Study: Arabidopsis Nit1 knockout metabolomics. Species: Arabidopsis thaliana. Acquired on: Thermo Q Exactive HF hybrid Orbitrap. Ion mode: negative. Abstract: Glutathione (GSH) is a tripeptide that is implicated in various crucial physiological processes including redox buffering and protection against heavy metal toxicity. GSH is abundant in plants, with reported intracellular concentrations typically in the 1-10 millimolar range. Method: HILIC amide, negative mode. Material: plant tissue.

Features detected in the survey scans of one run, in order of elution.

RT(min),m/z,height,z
8.48,659.2684,4.7e5,-
8.49,208.0573,8.0e5,-
8.49,149.0860,5.1e5,-
8.50,116.0342,3.1e6,-
8.50,98.0235,1.4e6,-
8.50,436.0865,9.6e5,-
8.50,319.0914,6.7e5,-
8.50,329.0873,4.8e5,-
8.51,190.0352,3.7e6,1
8.51,381.0791,2.1e6,-
8.51,84.2692,1.4e6,-
8.51,84.2708,6.8e5,-
8.51,187.0719,2.7e6,1
8.51,432.1504,9.6e5,-
8.51,232.9794,6.3e5,-
8.52,91.0025,2.0e6,-
8.52,366.0905,1.3e6,-
8.52,115.0137,1.3e6,-
8.53,421.0984,1.3e6,1
8.53,417.0672,3.7e5,-
8.53,227.0229,2.9e5,-
8.53,210.0074,2.6e5,-
8.54,341.0952,1.7e6,-
8.54,549.1390,3.2e5,-
8.54,115.0138,3.4e6,-
8.54,275.0412,2.2e6,1
8.54,133.0436,2.1e6,1
8.54,373.0841,1.9e6,-
8.54,158.0199,1.7e6,-
8.54,462.0415,1.6e6,2
8.54,176.0436,1.6e6,-
8.54,385.1217,1.3e6,1
8.54,291.0700,1.0e6,-
8.54,87.0075,8.4e5,-
8.54,87.7752,8.3e5,-
8.54,133.0388,7.8e5,-
8.54,550.0694,7.2e5,-
8.54,363.0212,5.3e5,-
8.54,291.0362,5.3e5,-
8.54,96.9589,5.3e5,-
